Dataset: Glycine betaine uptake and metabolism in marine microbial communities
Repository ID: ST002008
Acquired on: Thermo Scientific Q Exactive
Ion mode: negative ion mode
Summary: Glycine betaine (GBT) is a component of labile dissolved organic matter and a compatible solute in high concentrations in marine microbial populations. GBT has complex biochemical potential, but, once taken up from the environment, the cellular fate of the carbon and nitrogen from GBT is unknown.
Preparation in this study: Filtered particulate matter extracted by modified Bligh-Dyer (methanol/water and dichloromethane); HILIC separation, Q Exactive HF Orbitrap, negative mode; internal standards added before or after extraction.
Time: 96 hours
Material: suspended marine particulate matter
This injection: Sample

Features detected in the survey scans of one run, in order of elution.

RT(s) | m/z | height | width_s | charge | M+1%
612 | 188.9538 | 1.6e5 | 8 | - | -
613 | 87.0076 | 2.6e5 | 38 | - | -
614 | 173.0813 | 4.0e5 | 14 | - | -
614 | 129.0546 | 1.2e5 | 13 | - | -
616 | 112.9844 | 1.4e5 | 11 | - | -
617 | 245.0431 | 9.1e5 | 13 | 1 | 13
618 | 60.8696 | 7.6e5 | 3 | - | -
619 | 61.0360 | 3.1e5 | 7 | - | -
620 | 138.0662 | 1.8e5 | 8 | - | -
621 | 227.9689 | 2.3e5 | 29 | - | -
621 | 213.0726 | 1.6e5 | 12 | - | -
621 | 162.9592 | 1.2e5 | 8 | - | -
622 | 246.9298 | 1.8e5 | 55 | - | -
622 | 60.8697 | 6.5e5 | 8 | - | -
623 | 101.0596 | 3.8e5 | 96 | - | -
625 | 85.0283 | 1.6e5 | 10 | - | -
626 | 181.0711 | 2.5e5 | 15 | - | -
628 | 186.0778 | 2.4e5 | 12 | - | -
629 | 60.8696 | 6.4e5 | 7 | - | -
629 | 201.0769 | 1.2e5 | 15 | - | -
630 | 124.0505 | 1.9e5 | 23 | - | -
631 | 112.9844 | 1.4e5 | 21 | - | -
632 | 348.8696 | 1.4e5 | 5 | - | -
633 | 215.0738 | 1.7e5 | 25 | - | -
633 | 88.0028 | 1.3e5 | 20 | - | -
633 | 227.9712 | 2.2e5 | 28 | - | -
633 | 289.0698 | 1.7e5 | 10 | - | -
634 | 110.0348 | 2.2e5 | 14 | - | -
634 | 195.0506 | 1.1e5 | 11 | - | -
635 | 109.0396 | 8.2e5 | 15 | - | -
635 | 65.0133 | 5.4e5 | 6 | - | -
635 | 97.0395 | 1.3e5 | 13 | - | -
636 | 61.0269 | 3.4e5 | 18 | - | -
636 | 114.0185 | 2.2e5 | 41 | - | -
636 | 130.0273 | 1.2e5 | 8 | - | -
636 | 222.9145 | 1.1e5 | 9 | - | -
637 | 210.0590 | 1.5e5 | 18 | - | -
637 | 199.1699 | 1.3e5 | 9 | - | -
638 | 61.0021 | 3.4e5 | 4 | - | -
638 | 162.0664 | 1.6e5 | 16 | - | -
639 | 61.0360 | 2.5e5 | 23 | - | -
639 | 348.8692 | 1.6e5 | 10 | - | -
639 | 128.0341 | 1.6e5 | 14 | - | -
640 | 131.0353 | 4.5e5 | 11 | - | -
640 | 120.0556 | 3.6e5 | 16 | - | -
640 | 165.0397 | 1.9e5 | 7 | - | -
640 | 144.0557 | 1.5e5 | 16 | - | -
641 | 237.1243 | 2.4e5 | 25 | - | -
641 | 138.0662 | 2.2e5 | 11 | - | -
642 | 61.0270 | 2.9e5 | 13 | - | -
642 | 174.9614 | 1.6e5 | 15 | - | -
642 | 147.0289 | 1.1e5 | 9 | - | -
642 | 174.0767 | 1.1e5 | 9 | - | -
643 | 60.9665 | 8.7e5 | 16 | - | -
643 | 78.9656 | 1.5e5 | 17 | - | -
644 | 96.9763 | 7.1e5 | 7 | - | -
644 | 155.9460 | 4.1e5 | 12 | - | -
644 | 210.9313 | 3.0e5 | 9 | - | -
644 | 292.8918 | 2.9e5 | 10 | - | -
644 | 72.0079 | 1.4e5 | 38 | - | -
644 | 101.0344 | 1.3e5 | 10 | - | -
644 | 212.9375 | 1.3e5 | 9 | - | -
644 | 208.9342 | 7.1e5 | 13 | - | -
644 | 194.9054 | 1.7e5 | 10 | - | -
644 | 150.9372 | 1.1e5 | 6 | - | -
645 | 174.9541 | 6.7e5 | 13 | - | -
645 | 310.9022 | 5.5e5 | 8 | - | -
645 | 60.9567 | 3.4e5 | 18 | - | -
645 | 156.9428 | 2.9e5 | 21 | - | -
645 | 286.9121 | 2.0e5 | 10 | - | -
645 | 233.9241 | 1.9e5 | 10 | - | -
645 | 102.0549 | 1.9e5 | 31 | - | -
645 | 234.9211 | 1.5e5 | 10 | - | -
646 | 134.9595 | 3.7e5 | 14 | - | -
646 | 194.9394 | 2.1e5 | 15 | - | -
646 | 61.0054 | 2.1e5 | 10 | - | -
646 | 161.0450 | 2.1e5 | 31 | - | -
646 | 135.0289 | 1.6e5 | 10 | - | -
646 | 152.9702 | 1.3e5 | 8 | - | -
649 | 96.9836 | 2.3e5 | 14 | - | -
650 | 72.9919 | 1.2e5 | 14 | - | -
651 | 85.0283 | 1.8e5 | 39 | - | -
651 | 404.5595 | 1.4e5 | 5 | - | -
651 | 173.0456 | 1.1e5 | 10 | - | -
652 | 78.9176 | 1.6e5 | 35 | - | -
653 | 60.8696 | 7.9e5 | 17 | - | -
653 | 213.0727 | 1.9e5 | 59 | - | -
654 | 131.0353 | 9.2e5 | 5 | - | -
654 | 171.0668 | 8.7e5 | 5 | - | -
654 | 120.0556 | 8.1e5 | 6 | - | -
654 | 157.0510 | 7.3e5 | 7 | - | -
654 | 163.0617 | 7.1e5 | 5 | - | -
654 | 133.0509 | 7.1e5 | 7 | - | -
654 | 92.0242 | 6.7e5 | 7 | - | -
654 | 159.0661 | 6.6e5 | 8 | - | -
654 | 130.0400 | 6.3e5 | 10 | - | -
654 | 134.0350 | 5.7e5 | 12 | - | -
654 | 186.0779 | 5.4e5 | 7 | - | -
654 | 118.0400 | 5.2e5 | 7 | - | -
654 | 105.0446 | 5.2e5 | 7 | - | -
654 | 189.0768 | 5.1e5 | 16 | - | -
654 | 122.0348 | 4.7e5 | 10 | - | -
654 | 187.0613 | 3.4e5 | 9 | - | -
654 | 198.0779 | 3.4e5 | 7 | - | -
654 | 216.0887 | 3.1e5 | 7 | - | -
654 | 138.0663 | 2.7e5 | 9 | - | -
654 | 95.0239 | 2.6e5 | 11 | - | -
654 | 146.0714 | 2.6e5 | 7 | - | -
654 | 173.0824 | 2.1e5 | 7 | - | -
654 | 114.0185 | 1.9e5 | 31 | - | -
654 | 101.0232 | 1.7e5 | 6 | - | -
655 | 80.0105 | 1.8e5 | 114 | - | -
656 | 60.8696 | 7.8e5 | 18 | - | -
656 | 339.9042 | 4.2e5 | 45 | - | -
656 | 150.0664 | 4.2e5 | 12 | - | -
656 | 112.9845 | 2.6e5 | 12 | - | -
656 | 80.9156 | 2.5e5 | 40 | - | -
656 | 293.1760 | 1.2e5 | 10 | - | -
657 | 61.0367 | 1.7e5 | 11 | - | -
657 | 214.0803 | 1.5e5 | 25 | - | -
657 | 148.0507 | 7.2e5 | 9 | - | -
657 | 136.0506 | 6.3e5 | 11 | - | -
657 | 121.0509 | 5.8e5 | 4 | - | -
657 | 175.0616 | 4.6e5 | 7 | - | -
657 | 61.0046 | 2.4e5 | 23 | - | -
657 | 99.0188 | 1.8e5 | 18 | - | -
657 | 89.0232 | 1.6e5 | 25 | - | -
658 | 116.9274 | 2.1e5 | 7 | - | -
658 | 150.9372 | 9.7e4 | 6 | - | -
660 | 61.0028 | 2.6e5 | 13 | - | -
660 | 227.9681 | 2.5e5 | 73 | - | -
661 | 199.1697 | 1.4e5 | 7 | - | -
663 | 172.9760 | 1.7e5 | 8 | - | -
663 | 237.1243 | 1.6e5 | 42 | - | -
664 | 92.0494 | 1.6e5 | 7 | - | -
664 | 238.9484 | 1.4e5 | 23 | - | -
664 | 147.0289 | 1.2e5 | 8 | - | -
665 | 88.0028 | 1.6e5 | 21 | - | -
665 | 125.8989 | 1.1e5 | 29 | - | -
666 | 180.9574 | 3.2e5 | 13 | - | -
667 | 111.0552 | 2.6e5 | 5 | - | -
670 | 88.0392 | 1.5e5 | 12 | - | -
671 | 60.9671 | 7.3e5 | 4 | - | -
671 | 91.0580 | 3.6e5 | 16 | - | -
671 | 60.9567 | 3.1e5 | 20 | - | -
671 | 214.0801 | 1.3e5 | 18 | - | -
674 | 60.8696 | 6.7e5 | 4 | - | -
675 | 61.0019 | 8.3e5 | 4 | - | -
676 | 61.0270 | 4.1e5 | 34 | - | -
676 | 60.9806 | 3.9e5 | 15 | - | -
676 | 100.0028 | 1.1e5 | 5 | - | -
677 | 134.0350 | 9.2e5 | 5 | - | -
677 | 150.0663 | 9.1e5 | 6 | - | -
677 | 66.0085 | 8.9e5 | 6 | - | -
677 | 82.0286 | 8.9e5 | 4 | - | -
677 | 159.0667 | 8.7e5 | 6 | - | -
677 | 186.0779 | 7.8e5 | 6 | - | -
677 | 123.0553 | 7.8e5 | 4 | - | -
677 | 175.0616 | 7.5e5 | 6 | - | -
677 | 133.0509 | 7.3e5 | 6 | - | -
677 | 110.0348 | 7.2e5 | 7 | - | -
677 | 147.0667 | 6.9e5 | 6 | - | -
677 | 81.0446 | 6.1e5 | 4 | - | -
677 | 155.0583 | 6.0e5 | 17 | - | -
677 | 95.0239 | 5.6e5 | 4 | - | -
677 | 124.0506 | 5.5e5 | 6 | - | -
677 | 111.0552 | 5.5e5 | 6 | - | -
677 | 177.0776 | 5.3e5 | 6 | - | -
677 | 189.0774 | 5.0e5 | 6 | - | -
677 | 99.0188 | 4.6e5 | 6 | - | -
677 | 121.0396 | 3.6e5 | 6 | - | -
677 | 96.0556 | 3.6e5 | 6 | - | -
677 | 67.0290 | 3.4e5 | 7 | - | -
677 | 138.0663 | 3.4e5 | 8 | - | -
677 | 134.0714 | 3.3e5 | 8 | - | -
677 | 97.0395 | 2.8e5 | 8 | - | -
677 | 74.0235 | 2.7e5 | 73 | - | -
677 | 137.0346 | 2.6e5 | 8 | - | -
677 | 154.0613 | 1.4e5 | 11 | - | -
677 | 100.0392 | 1.1e5 | 11 | - | -
680 | 346.8718 | 7.1e5 | 5 | - | -
680 | 348.8695 | 4.2e5 | 7 | - | -
680 | 560.8755 | 4.0e5 | 6 | - | -
680 | 112.9845 | 2.9e5 | 9 | - | -
680 | 115.0389 | 2.1e5 | 45 | - | -
680 | 105.9348 | 2.0e5 | 20 | - | -
680 | 92.0494 | 1.9e5 | 41 | - | -
680 | 112.9981 | 1.6e5 | 73 | - | -
680 | 72.9919 | 1.3e5 | 9 | - | -
681 | 121.0508 | 4.6e5 | 5 | - | -
681 | 246.9299 | 1.4e5 | 11 | - | -
681 | 88.0027 | 1.3e5 | 13 | - | -
682 | 157.0114 | 1.4e5 | 10 | - | -
683 | 60.8696 | 7.5e5 | 10 | - | -
683 | 60.9795 | 3.5e5 | 9 | - | -
683 | 61.0040 | 3.0e5 | 15 | - | -
683 | 280.9055 | 1.6e5 | 18 | - | -
683 | 214.9333 | 1.3e5 | 14 | - | -
685 | 134.9596 | 1.3e5 | 9 | - | -
686 | 61.0166 | 8.5e5 | 9 | - | -
688 | 145.0609 | 3.3e5 | 14 | - | -
688 | 181.0135 | 2.0e5 | 13 | - | -
688 | 280.1037 | 1.7e5 | 10 | - | -
689 | 87.0188 | 1.7e5 | 46 | - | -
691 | 135.9442 | 1.3e5 | 21 | - | -
691 | 293.1760 | 1.1e5 | 9 | - | -
692 | 60.9669 | 8.7e5 | 5 | - | -
693 | 85.0283 | 1.4e5 | 6 | - | -
694 | 61.0268 | 3.2e5 | 30 | - | -
694 | 172.9761 | 1.8e5 | 39 | - | -
694 | 134.9808 | 1.3e5 | 7 | - | -
695 | 72.0079 | 1.4e5 | 7 | - | -
696 | 163.0617 | 5.7e5 | 7 | - | -
696 | 131.0353 | 5.3e5 | 6 | - | -
696 | 171.0668 | 4.5e5 | 7 | - | -
696 | 61.0358 | 3.4e5 | 54 | - | -
696 | 173.0453 | 1.6e5 | 14 | - | -
698 | 318.0961 | 2.1e5 | 11 | - | -
699 | 145.0509 | 9.1e5 | 8 | - | -
699 | 92.0242 | 8.2e5 | 7 | - | -
699 | 68.0130 | 5.8e5 | 8 | - | -
699 | 136.0506 | 4.9e5 | 8 | - | -
699 | 124.0505 | 3.7e5 | 4 | - | -
699 | 75.9934 | 3.0e5 | 37 | - | -
699 | 107.0239 | 2.7e5 | 5 | - | -
699 | 171.0056 | 2.1e5 | 13 | - | -
699 | 346.8719 | 1.5e5 | 17 | - | -
699 | 157.0115 | 1.4e5 | 13 | - | -
700 | 227.9655 | 2.0e5 | 7 | - | -
701 | 166.0283 | 2.2e5 | 9 | - | -
701 | 246.9300 | 1.2e5 | 8 | - | -
702 | 206.9520 | 1.6e5 | 11 | - | -
702 | 560.8756 | 1.6e5 | 27 | - | -
703 | 205.1593 | 2.3e5 | 109 | - | -
703 | 116.9333 | 1.7e5 | 30 | - | -
704 | 214.0804 | 1.5e5 | 30 | - | -
707 | 82.0286 | 9.1e5 | 4 | - | -
707 | 68.0130 | 7.9e5 | 4 | - | -
707 | 163.0616 | 7.6e5 | 6 | - | -
707 | 157.0510 | 6.7e5 | 6 | - | -
707 | 105.0446 | 6.7e5 | 4 | - | -
707 | 186.0778 | 6.4e5 | 3 | - | -
707 | 134.0350 | 6.4e5 | 5 | - | -
707 | 150.0663 | 6.4e5 | 6 | - | -
707 | 120.0556 | 6.3e5 | 4 | - | -
707 | 121.0508 | 6.3e5 | 3 | - | -
707 | 171.0668 | 6.0e5 | 3 | - | -
707 | 159.0668 | 5.8e5 | 4 | - | -
707 | 122.0349 | 5.7e5 | 5 | - | -
707 | 130.0400 | 5.7e5 | 6 | - | -
707 | 123.0553 | 5.4e5 | 5 | - | -
707 | 133.0509 | 4.9e5 | 9 | - | -
707 | 95.0239 | 4.8e5 | 5 | - | -
707 | 118.0400 | 4.2e5 | 6 | - | -
707 | 175.0617 | 4.0e5 | 4 | - | -
707 | 111.0552 | 4.0e5 | 4 | - | -
707 | 162.0664 | 3.7e5 | 5 | - | -
707 | 177.0774 | 3.7e5 | 12 | - | -
707 | 147.0667 | 3.6e5 | 3 | - | -
707 | 138.0663 | 3.0e5 | 3 | - | -
707 | 173.0824 | 2.1e5 | 14 | - | -
707 | 60.9737 | 1.7e5 | 12 | - | -
707 | 348.8696 | 1.2e5 | 7 | - | -
708 | 96.9588 | 1.2e5 | 9 | - | -
708 | 346.0559 | 1.2e5 | 9 | - | -
709 | 61.0174 | 5.1e5 | 7 | - | -
711 | 61.0166 | 8.1e5 | 8 | - | -
711 | 404.1045 | 1.9e5 | 8 | - | -
711 | 89.0232 | 1.1e5 | 14 | - | -
712 | 352.1460 | 5.0e5 | 12 | - | -
712 | 211.0372 | 1.9e5 | 13 | - | -
713 | 375.1314 | 1.9e5 | 15 | - | -
713 | 375.1189 | 1.3e5 | 9 | - | -
714 | 416.1452 | 6.9e5 | 9 | - | -
714 | 389.1260 | 1.9e5 | 8 | - | -
714 | 355.1536 | 1.4e5 | 7 | - | -
715 | 61.0268 | 3.1e5 | 18 | - | -
715 | 147.0419 | 2.0e5 | 11 | - | -
716 | 128.0342 | 6.2e5 | 12 | - | -
716 | 60.9570 | 3.0e5 | 11 | - | -
716 | 500.2028 | 2.1e5 | 6 | - | -
716 | 157.0115 | 1.1e5 | 11 | - | -
717 | 102.0549 | 5.8e5 | 13 | - | -
717 | 215.0739 | 2.0e5 | 7 | - | -
717 | 346.8721 | 1.4e5 | 6 | - | -
718 | 60.8696 | 6.8e5 | 6 | - | -
718 | 186.0252 | 2.5e5 | 13 | - | -
718 | 237.1242 | 1.5e5 | 14 | - | -
718 | 80.9156 | 1.2e5 | 17 | - | -
719 | 163.0617 | 6.1e5 | 6 | - | -
719 | 60.9567 | 4.0e5 | 69 | - | -
719 | 168.0271 | 3.3e5 | 10 | - | -
720 | 60.9741 | 2.0e5 | 6 | - | -
720 | 96.9763 | 1.1e5 | 13 | - | -
721 | 161.0448 | 3.4e5 | 13 | - | -
721 | 60.9665 | 5.8e5 | 5 | - | -
722 | 60.8695 | 6.1e5 | 8 | - | -
722 | 226.0182 | 1.9e5 | 6 | - | -
723 | 116.9333 | 1.6e5 | 24 | - | -
724 | 85.0283 | 1.5e5 | 12 | - | -
725 | 138.0186 | 2.6e5 | 25 | - | -
725 | 210.0589 | 1.2e5 | 12 | - | -
727 | 157.0511 | 9.1e5 | 10 | - | -
727 | 82.0286 | 9.1e5 | 8 | - | -
727 | 130.0400 | 7.7e5 | 11 | - | -
727 | 124.0505 | 7.4e5 | 8 | - | -
727 | 175.0618 | 7.3e5 | 9 | - | -
727 | 107.0239 | 7.1e5 | 9 | - | -
727 | 105.0447 | 7.1e5 | 16 | - | -
727 | 81.0446 | 7.0e5 | 10 | - | -
727 | 95.0239 | 7.0e5 | 7 | - | -
727 | 110.0348 | 7.0e5 | 11 | - | -
727 | 133.0509 | 6.8e5 | 10 | - | -
727 | 99.0188 | 6.8e5 | 7 | - | -
727 | 138.0662 | 5.2e5 | 13 | - | -
727 | 147.0666 | 5.1e5 | 9 | - | -
727 | 189.0776 | 5.1e5 | 7 | - | -
727 | 90.0085 | 5.0e5 | 11 | - | -
727 | 97.0395 | 4.4e5 | 9 | - | -
727 | 74.0235 | 4.3e5 | 8 | - | -
727 | 172.0621 | 3.9e5 | 11 | - | -
727 | 190.0729 | 3.8e5 | 7 | - | -
727 | 214.0482 | 3.5e5 | 9 | - | -
727 | 160.0508 | 3.4e5 | 11 | - | -
727 | 121.0396 | 3.4e5 | 9 | - | -
727 | 187.0619 | 3.3e5 | 10 | - | -
727 | 144.0557 | 3.2e5 | 12 | - | -
727 | 108.0555 | 3.1e5 | 7 | - | -
727 | 96.0555 | 3.1e5 | 12 | - | -
727 | 96.0079 | 1.9e5 | 8 | - | -
727 | 101.0232 | 1.9e5 | 21 | - | -
727 | 135.0302 | 1.8e5 | 7 | - | -
727 | 87.0188 | 1.8e5 | 22 | - | -
727 | 100.0029 | 1.6e5 | 8 | - | -
727 | 89.0133 | 1.5e5 | 9 | - | -
727 | 101.0344 | 1.3e5 | 9 | - | -
728 | 114.0185 | 2.2e5 | 32 | - | -
728 | 213.0727 | 1.7e5 | 17 | - | -
729 | 150.0663 | 8.7e5 | 8 | - | -
729 | 159.0668 | 7.8e5 | 5 | - | -
729 | 121.0508 | 7.6e5 | 11 | - | -
729 | 123.0553 | 7.5e5 | 6 | - | -
729 | 186.0779 | 6.7e5 | 8 | - | -
729 | 177.0775 | 5.2e5 | 7 | - | -
729 | 111.0552 | 5.2e5 | 10 | - | -
729 | 149.0459 | 4.6e5 | 7 | - | -
729 | 202.0729 | 3.9e5 | 9 | - | -
729 | 146.0714 | 3.6e5 | 13 | - | -
729 | 137.0346 | 3.1e5 | 13 | - | -
729 | 216.0887 | 3.0e5 | 7 | - | -
729 | 184.0622 | 2.9e5 | 7 | - | -
729 | 165.0774 | 2.7e5 | 10 | - | -
729 | 213.0892 | 2.6e5 | 7 | - | -
729 | 191.0933 | 2.2e5 | 7 | - | -
729 | 135.0554 | 1.9e5 | 10 | - | -
729 | 100.0392 | 1.6e5 | 39 | - | -
730 | 60.8696 | 8.4e5 | 12 | - | -
730 | 108.0191 | 5.6e5 | 7 | - | -
730 | 121.0431 | 4.8e5 | 3 | - | -
730 | 98.0235 | 4.4e5 | 22 | - | -
730 | 96.9589 | 2.7e5 | 7 | - | -
732 | 60.9799 | 6.2e5 | 5 | - | -
732 | 162.0664 | 4.8e5 | 16 | - | -
732 | 132.0291 | 3.3e5 | 10 | - | -
732 | 198.0780 | 3.0e5 | 14 | - | -
732 | 183.0670 | 1.5e5 | 9 | - | -
734 | 61.0270 | 3.2e5 | 22 | - | -
734 | 61.0367 | 1.4e5 | 11 | - | -
735 | 80.9156 | 1.9e5 | 22 | - | -
736 | 78.9176 | 2.3e5 | 17 | - | -
736 | 199.1697 | 1.2e5 | 7 | - | -
737 | 227.9651 | 2.5e5 | 35 | - | -
738 | 147.0289 | 5.4e5 | 15 | - | -
738 | 77.0534 | 2.9e5 | 9 | - | -
738 | 60.9737 | 2.0e5 | 8 | - | -
738 | 92.0493 | 1.6e5 | 14 | - | -
738 | 272.9242 | 1.1e5 | 15 | - | -
738 | 125.8989 | 1.0e5 | 9 | - | -
739 | 171.0153 | 6.5e5 | 11 | - | -
739 | 101.0232 | 1.8e5 | 19 | - | -
740 | 145.0132 | 2.2e5 | 12 | - | -
741 | 80.0105 | 2.6e5 | 6 | - | -
742 | 89.0232 | 1.4e5 | 13 | - | -
743 | 122.0347 | 3.6e5 | 8 | - | -
743 | 60.9567 | 3.6e5 | 87 | - | -
743 | 96.0079 | 1.4e5 | 9 | - | -
746 | 61.0044 | 2.2e5 | 19 | - | -
747 | 136.0506 | 8.9e5 | 4 | - | -
747 | 60.8696 | 8.5e5 | 11 | - | -
747 | 68.0130 | 8.2e5 | 5 | - | -
747 | 150.0663 | 6.9e5 | 8 | - | -
747 | 175.0618 | 6.7e5 | 8 | - | -
747 | 82.0286 | 6.7e5 | 9 | - | -
747 | 81.0446 | 6.7e5 | 4 | - | -
747 | 157.0511 | 6.5e5 | 5 | - | -
747 | 159.0668 | 6.5e5 | 10 | - | -
747 | 130.0400 | 6.4e5 | 10 | - | -
747 | 171.0668 | 6.3e5 | 10 | - | -
747 | 66.0085 | 6.2e5 | 9 | - | -
747 | 121.0508 | 5.7e5 | 11 | - | -
